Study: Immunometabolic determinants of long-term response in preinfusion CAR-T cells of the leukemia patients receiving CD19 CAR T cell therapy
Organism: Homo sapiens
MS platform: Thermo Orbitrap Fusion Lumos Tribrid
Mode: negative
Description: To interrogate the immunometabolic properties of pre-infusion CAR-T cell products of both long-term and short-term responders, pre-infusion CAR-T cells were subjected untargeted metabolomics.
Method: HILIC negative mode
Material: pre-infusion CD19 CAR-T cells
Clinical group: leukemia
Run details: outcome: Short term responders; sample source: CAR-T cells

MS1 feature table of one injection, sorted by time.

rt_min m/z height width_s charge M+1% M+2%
9.89 128.0353 2.1e5 5 - - -
9.90 202.0581 1.1e5 5 - - -
9.90 202.1024 6.5e4 5 - - -
9.90 202.4769 3.4e4 5 - - -
9.94 128.0353 1.9e5 2 - - -
9.95 124.0405 1.6e5 77 - - -
9.95 111.0088 1.5e5 4 - - -
9.96 124.1220 2.0e5 4 - - -
9.97 88.0040 2.4e5 5 - - -
9.98 112.9993 2.9e5 18 - - -
9.98 115.0401 1.9e5 4 - - -
9.98 95.0251 1.6e5 15 - - -
9.98 91.0302 1.6e5 6 - - -
10.00 128.0353 1.9e5 4 - - -
10.00 202.0547 8.6e4 4 - - -
10.01 124.1220 2.2e5 3 - - -
10.04 85.0044 2.4e5 4 - - -
10.05 115.0401 2.0e5 3 - - -
10.05 128.0354 1.9e5 7 - - -
10.05 94.9806 1.4e5 67 - - -
10.05 109.0408 1.1e5 59 - - -
10.05 127.0013 6.7e4 119 - - -
10.05 286.8983 3.3e4 85 - - -
10.06 234.9758 3.0e5 120 - - -
10.06 133.0143 2.5e5 10 - - -
10.06 175.0248 1.6e5 2 - - -
10.06 103.0037 1.3e5 2 - - -
10.06 257.0279 3.4e4 3 - - -
10.06 202.0484 3.4e4 5 - - -
10.07 111.0088 1.7e5 15 1 6 -
10.07 236.9712 1.2e5 117 - - -
10.07 202.4753 4.9e4 9 - - -
10.08 91.0302 1.5e5 6 1 8 -
10.09 202.0897 1.7e5 7 - - -
10.10 88.0040 2.3e5 4 - - -
10.10 115.0401 1.9e5 4 - - -
10.10 202.0462 3.7e4 8 - - -
10.13 85.0044 2.4e5 3 - - -
10.14 202.0578 5.3e4 4 - - -
10.14 96.9723 3.8e4 6 - - -
10.14 91.0302 1.5e5 8 - - -
10.17 85.0044 2.3e5 2 - - -
10.19 202.4744 3.9e4 6 - - -
10.20 201.6867 3.8e4 2 - - -
10.20 374.9162 3.5e4 59 - - -
10.20 202.0428 3.3e4 5 - - -
10.21 202.0530 3.7e4 4 - - -
10.22 112.9993 2.6e5 2 - - -
10.24 88.0040 2.4e5 7 - - -
10.24 115.0401 2.0e5 10 - - -
10.24 243.9311 3.4e4 33 - - -
10.24 121.0296 2.0e5 40 - - -
10.25 202.0540 4.1e4 4 - - -
10.25 202.0488 3.3e4 11 - - -
10.25 202.1056 3.1e4 7 - - -
10.25 188.9859 2.8e4 73 - - -
10.27 88.0040 2.4e5 4 - - -
10.29 202.4722 3.1e4 4 - - -
10.30 111.0088 1.5e5 42 - - -
10.30 202.0890 1.4e5 3 - - -
10.30 96.9725 3.9e4 5 - - -
10.31 202.0899 1.7e5 3 - - -
10.33 124.1220 2.0e5 36 1 8 -
10.33 128.0354 1.8e5 14 - - -
10.34 88.0041 2.4e5 2 - - -
10.35 115.0401 1.9e5 5 - - -
10.37 88.0040 2.4e5 9 - - -
10.40 128.0354 1.8e5 6 - - -
10.40 124.0405 1.8e5 16 - - -
10.43 85.0044 2.5e5 7 - - -
10.45 83.0251 1.8e5 24 - - -
10.45 201.6842 4.7e4 6 - - -
10.45 107.0364 2.9e4 72 - - -
10.46 124.0404 1.8e5 9 - - -
10.47 202.0612 1.0e5 11 - - -
10.48 85.0043 2.8e5 4 - - -
10.48 115.0401 1.9e5 7 - - -
10.51 147.0120 6.5e4 86 - - -
10.51 202.4757 3.4e4 4 - - -
10.51 202.0486 3.1e4 6 - - -
10.52 208.9306 3.1e4 60 - - -
10.55 247.9562 5.6e4 18 - - -
10.55 242.9665 2.8e4 41 - - -
10.56 115.0401 1.9e5 6 - - -
10.56 245.9437 4.9e4 60 - - -
10.57 88.0040 2.4e5 5 - - -
10.57 202.0612 1.2e5 9 - - -
10.57 202.0996 6.8e4 3 - - -
10.57 202.0547 4.5e4 3 - - -
10.57 201.3522 3.2e4 7 - - -
10.57 202.8094 3.0e4 16 - - -
10.59 208.9208 6.7e4 90 - - -
10.60 202.0573 6.8e4 3 - - -
10.60 122.0248 1.3e5 113 - - -
10.62 121.0295 1.9e5 5 - - -
10.63 116.0353 1.4e5 40 - - -
10.64 202.0571 5.5e4 9 - - -
10.64 136.0517 3.8e4 46 - - -
10.64 202.4725 3.8e4 14 - - -
10.64 121.0408 3.1e4 48 - - -
10.65 202.0895 2.1e5 3 - - -
10.65 87.0088 2.0e5 13 - - -
10.65 124.0404 2.0e5 7 - - -
10.65 202.0931 1.2e5 16 - - -
10.65 175.0248 1.1e5 2 - - -
10.66 240.9696 5.2e4 41 - - -
10.66 201.6833 4.3e4 9 - - -
10.66 240.8707 3.4e4 76 - - -
10.68 106.0411 2.5e5 41 - - -
10.70 83.0251 2.3e5 10 - - -
10.71 128.0354 1.9e5 7 - - -
10.71 96.9760 2.8e4 3 - - -
10.71 88.0040 2.6e5 9 - - -
10.71 87.0088 2.0e5 4 - - -
10.71 202.0475 3.5e4 13 - - -
10.74 202.4753 3.5e4 15 - - -
10.74 208.9347 2.9e4 21 - - -
10.75 175.0248 5.9e4 2 - - -
10.75 234.9138 3.8e4 6 - - -
10.76 112.9993 3.1e5 10 - - -
10.76 88.0040 2.6e5 3 - - -
10.76 115.0401 2.2e5 12 - - -
10.78 82.0298 4.5e4 51 - - -
10.78 148.0517 2.9e4 40 - - -
10.79 83.0251 2.6e5 23 - - -
10.79 122.0360 4.4e4 41 - - -
10.79 124.0517 3.6e4 60 - - -
10.79 118.0412 3.4e4 76 - - -
10.80 202.0644 1.6e5 18 - - -
10.80 110.0360 4.4e4 64 - - -
10.81 303.9524 2.9e4 69 - - -
10.81 109.0408 2.2e5 59 - - -
10.83 124.0405 2.4e5 9 - - -
10.83 91.0302 1.9e5 40 - - -
10.83 382.8824 2.9e4 42 - - -
10.84 114.0197 1.7e5 68 - - -
10.84 134.0361 4.6e4 50 - - -
10.86 112.9993 3.0e5 3 - - -
10.86 139.0513 4.7e4 54 - - -
10.86 169.0618 3.7e4 72 - - -
10.88 202.0564 4.0e4 13 - - -
10.89 230.9800 9.9e4 88 - - -
10.91 128.0354 2.2e5 35 - - -
10.91 124.1220 2.0e5 34 1 7 -
10.91 127.0513 4.9e4 50 - - -
10.91 107.0252 4.1e4 44 - - -
10.91 138.0310 3.0e4 15 - - -
10.92 284.2676 9.2e4 18 - - -
10.92 123.0564 5.6e4 106 - - -
10.92 218.9597 3.7e4 58 - - -
10.92 152.0466 3.0e4 58 - - -
10.92 167.0462 2.8e4 56 - - -
10.92 122.0248 1.7e5 19 - - -
10.95 87.0088 2.6e5 13 - - -
10.95 291.9888 1.8e5 18 1 9 -
10.95 314.9786 7.6e4 78 - - -
10.95 151.0514 6.0e4 111 - - -
10.95 119.0251 5.4e4 57 - - -
10.95 156.0302 3.7e4 203 - - -
10.95 126.0310 3.6e4 59 - - -
10.95 202.1057 3.3e4 3 - - -
10.95 84.0091 2.8e4 36 - - -
10.96 99.0200 7.8e4 56 - - -
10.96 120.0568 4.0e4 114 - - -
10.96 124.0041 3.8e4 49 - - -
10.96 123.0200 3.6e4 45 - - -
10.97 134.0523 3.2e4 8 - - -
10.98 99.0088 9.8e4 104 - - -
10.98 125.0357 7.4e4 62 - - -
10.98 113.0357 6.5e4 37 - - -
10.98 267.9343 3.7e4 17 - - -
10.98 157.0619 3.0e4 142 - - -
10.98 147.0200 2.8e4 135 - - -
10.99 249.9781 8.6e4 18 - - -
10.99 74.0247 6.8e4 117 - - -
10.99 97.0407 5.6e4 58 - - -
10.99 207.9674 3.5e4 12 - - -
11.00 95.0251 2.5e5 65 - - -
11.00 215.9599 7.6e4 72 - - -
11.00 202.0612 6.9e4 7 - - -
11.01 114.0197 2.1e5 9 - - -
11.01 91.0302 1.8e5 8 - - -
11.01 102.0197 1.4e5 178 - - -
11.01 165.0669 3.6e4 101 - - -
11.01 159.0776 3.2e4 37 - - -
11.02 100.0041 1.9e5 111 - - -
11.02 123.0088 3.5e4 80 - - -
11.02 157.0140 3.0e4 4 - - -
11.03 188.9494 4.3e4 11 - - -
11.03 202.0569 4.2e4 8 - - -
11.03 144.0303 3.8e4 118 - - -
11.04 87.0088 2.6e5 10 - - -
11.04 116.0353 1.9e5 40 - - -
11.04 110.0248 1.2e5 123 - - -
11.04 127.0150 1.0e5 139 - - -
11.04 115.0513 7.6e4 100 - - -
11.04 72.0091 3.0e4 46 - - -
11.05 72.9931 2.6e5 23 - - -
11.05 101.0245 2.5e5 181 1 8 -
11.05 175.0249 1.9e5 4 - - -
11.05 99.0088 1.5e5 6 - - -
11.05 103.0038 1.2e5 5 - - -
11.05 115.0038 6.7e4 6 - - -
11.05 86.0248 6.7e4 38 - - -
11.05 90.0197 4.8e4 8 - - -
11.05 132.0304 4.7e4 10 - - -
11.05 105.0194 4.2e4 150 - - -
11.05 157.0145 3.6e4 2 - - -
11.05 101.0357 3.1e4 73 - - -
11.12 202.0899 1.2e5 7 - - -
11.14 114.0197 1.5e5 2 - - -
11.18 114.0196 1.4e5 3 - - -
11.26 91.0301 1.3e5 4 - - -
11.26 201.3522 3.4e4 10 - - -
11.27 87.0087 2.5e5 8 - - -
11.27 114.0197 1.9e5 10 - - -
11.27 140.0118 2.9e4 37 - - -
11.28 94.0299 1.5e5 104 - - -
11.28 123.0219 7.7e4 65 - - -
11.28 202.8093 3.1e4 9 - - -
11.28 202.0459 3.1e4 14 - - -
11.28 308.8871 2.8e4 28 - - -
11.28 124.0404 3.0e5 11 - - -
11.28 95.0251 2.5e5 22 - - -
11.28 122.0248 2.0e5 43 1 9 -
11.29 91.0302 1.6e5 6 - - -
11.30 87.0087 2.5e5 2 - - -
11.30 202.0643 2.1e5 83 - - -
11.30 236.9483 3.1e4 25 - - -
11.30 202.1058 3.0e4 11 - - -
11.30 202.0486 3.0e4 4 - - -
11.31 202.0533 6.2e4 7 - - -
11.31 202.0994 6.1e4 4 - - -
11.31 416.0223 3.5e4 44 - - -
11.32 88.0040 2.6e5 3 - - -
11.32 87.0200 4.1e4 131 - - -
11.32 221.0666 2.9e4 86 - - -
11.33 276.9406 8.7e4 29 - - -
11.33 192.9587 2.9e4 34 - - -
11.34 374.9921 4.2e4 21 - - -
11.34 368.8993 3.5e4 23 - - -
11.35 127.0149 1.0e5 19 - - -
11.35 245.9437 4.9e4 25 - - -
11.35 247.9562 3.8e4 25 - - -
11.37 87.0088 2.6e5 4 - - -
11.38 88.0040 2.9e5 4 - - -
11.39 114.0197 1.8e5 6 - - -
11.39 218.0063 9.3e4 25 - - -
11.39 201.6856 3.5e4 16 - - -
11.42 234.9757 2.3e5 30 1 5 -
11.43 202.9870 4.1e4 26 - - -
11.43 303.9524 3.1e4 36 - - -
11.44 88.0041 2.9e5 7 - - -
11.44 87.0088 2.8e5 7 - - -
11.44 128.0354 2.1e5 7 - - -
11.45 90.0278 4.6e4 81 - - -
11.45 357.1039 4.3e4 60 - - -
11.46 202.0899 1.5e5 10 - - -
11.46 127.0013 7.9e4 58 - - -
11.46 208.9209 3.6e4 39 - - -
11.47 314.9786 7.1e4 31 - - -
11.47 218.9597 3.2e4 26 - - -
11.48 91.0302 1.6e5 8 - - -
11.48 170.8332 1.6e5 37 - - -
11.48 236.9712 9.2e4 29 - - -
11.48 243.9310 3.0e4 26 - - -
11.48 125.0244 2.8e4 132 - - -
11.49 124.0404 2.9e5 5 - - -
11.49 128.0354 2.1e5 8 - - -
11.50 172.8305 9.0e4 37 - - -
11.50 113.0244 8.2e4 124 - - -
11.50 174.8286 3.7e4 35 - - -
11.50 220.9958 3.2e4 25 - - -
11.51 390.9646 6.2e4 23 - - -
11.51 179.0381 5.1e4 23 - - -
11.51 199.0363 3.0e4 46 - - -
11.52 240.9696 4.4e4 25 - - -
11.54 202.4728 3.6e4 5 - - -
11.54 124.0404 2.7e5 3 - - -
11.54 91.0302 1.6e5 5 - - -
11.55 95.0251 2.3e5 55 - - -
11.55 268.9421 2.2e5 43 1 7 -
11.55 299.0061 9.9e4 29 - - -
11.55 311.1687 5.7e4 8 - - -
11.55 208.9303 4.3e4 31 - - -
11.55 374.9163 3.8e4 31 - - -
11.55 330.8693 3.5e4 32 - - -
11.56 88.0040 2.5e5 3 - - -
11.56 292.9135 1.0e5 31 - - -
11.59 88.0040 2.7e5 2 - - -
11.59 168.8363 9.7e4 36 - - -
11.60 273.9786 3.6e4 33 - - -
11.60 358.9441 3.1e4 30 - - -
11.61 202.0898 1.9e5 7 - - -
11.62 124.0404 2.6e5 24 - - -
11.62 128.0354 2.1e5 23 1 8 -
11.62 96.9762 4.8e4 52 - - -
11.63 88.0040 2.7e5 8 - - -
11.63 202.0581 7.4e4 17 - - -
11.64 87.0088 2.6e5 48 - - -
11.65 164.8361 7.1e4 52 - - -
11.65 201.6824 3.1e4 10 - - -
11.66 184.8867 3.7e4 40 - - -
11.68 122.0248 1.8e5 48 - - -
11.68 282.9576 3.2e4 32 - - -
11.68 134.8653 2.9e4 36 - - -
11.69 115.0401 3.0e5 58 1 7 -
11.69 160.8421 2.4e5 54 - - -
11.69 91.0302 1.7e5 6 - - -
11.69 118.0299 8.4e4 188 - - -
11.71 202.0271 3.7e4 37 - - -
11.71 223.0199 3.4e4 61 - - -
11.72 162.8391 2.3e5 50 - - -
11.72 286.8983 2.9e4 45 - - -
11.72 186.8656 3.6e4 26 - - -
11.72 202.0527 3.5e4 6 - - -
11.73 202.0612 1.0e5 31 - - -
11.73 298.9315 3.6e4 33 - - -
11.74 260.9756 5.1e4 44 - - -
11.76 273.8910 3.5e4 27 - - -
11.78 176.9360 4.6e4 49 - - -
11.79 115.0401 2.5e5 10 - - -
11.80 112.9993 3.0e5 3 - - -
11.80 198.9183 7.5e4 37 - - -
11.81 194.9467 7.0e4 47 - - -
11.81 202.4723 3.7e4 25 - - -
11.81 201.6828 3.6e4 13 - - -
11.81 338.8986 3.5e4 30 - - -
11.82 178.9727 1.8e5 54 - - -
11.82 336.8874 6.6e4 28 - - -
11.82 314.9055 3.5e4 23 - - -
11.82 202.0486 3.1e4 8 - - -
11.83 91.0302 1.7e5 10 - - -
11.84 216.9283 1.7e5 33 - - -
11.84 174.9469 1.3e5 47 - - -
11.86 88.0040 2.5e5 18 - - -
11.87 179.0381 7.5e4 15 - - -
11.87 265.9288 3.4e4 36 - - -
11.87 113.0213 3.3e4 59 - - -
11.87 193.0243 2.8e4 60 - - -
11.88 202.0612 1.3e5 4 - - -
11.88 213.8796 8.7e4 54 - - -
11.89 85.0044 2.5e5 9 - - -
11.90 112.9993 2.8e5 5 - - -
11.92 213.0014 3.8e4 58 - - -
11.92 215.8767 3.6e4 44 - - -
11.92 295.0047 2.9e4 38 - - -
11.94 119.0170 2.4e5 16 - - -
11.95 115.0401 2.2e5 24 - - -
11.95 274.8873 3.8e4 33 - - -
11.96 91.0302 1.4e5 5 - - -
11.96 177.9032 4.8e4 43 - - -
11.97 147.0119 1.2e5 73 - - -
11.97 202.0610 1.1e5 14 - - -
11.97 156.9253 3.3e4 43 - - -
11.98 128.0354 1.6e5 4 - - -
11.98 201.6860 4.2e4 11 - - -
11.99 256.8956 2.8e4 36 - - -
12.02 112.9992 2.6e5 4 - - -
12.02 202.0995 6.5e4 3 - - -
12.03 154.9283 9.5e4 56 - - -
12.03 358.9094 3.0e4 35 - - -
12.04 334.8730 7.8e4 36 - - -
12.07 119.0170 2.9e5 8 - - -
12.07 112.9992 2.7e5 4 - - -
12.07 336.9099 2.9e4 41 - - -
12.08 128.0353 1.7e5 177 - - -
12.08 198.9838 5.1e4 48 - - -
12.10 201.6829 4.8e4 15 - - -
12.11 202.0580 9.5e4 4 - - -
12.12 187.8612 7.2e4 69 - - -
12.13 112.9888 3.0e4 6 - - -
12.16 106.0411 2.8e4 12 - - -
12.18 189.8581 4.5e4 58 - - -
12.22 208.9343 1.8e5 83 - - -
12.24 202.0473 5.5e4 8 - - -
12.24 181.9473 5.8e4 66 - - -
12.25 202.0570 9.7e4 8 - - -
12.26 88.0040 2.3e5 13 - - -
12.27 112.9992 2.7e5 13 - - -
12.27 202.0895 2.3e5 9 - - -
12.27 201.3522 3.2e4 18 - - -
12.27 202.8093 2.9e4 50 - - -
12.27 214.8795 2.8e4 46 - - -
12.28 91.0302 1.4e5 9 - - -
12.28 201.6859 5.0e4 8 - - -
12.30 210.9313 8.3e4 76 - - -
12.31 202.0536 4.0e4 6 - - -
12.32 91.0301 1.4e5 2 - - -
12.33 202.0993 7.2e4 14 - - -
12.34 202.4748 4.6e4 20 - - -
12.35 317.9022 3.1e4 83 - - -
12.36 315.8334 3.4e4 63 - - -
12.37 202.0963 1.0e5 15 - - -
12.37 112.9893 4.5e4 5 - - -
12.38 202.0900 2.1e5 3 - - -
12.38 112.9878 4.1e4 4 - - -
12.41 398.9308 3.4e4 62 - - -
12.42 257.8190 3.8e4 98 - - -
12.42 202.0612 1.2e5 17 - - -
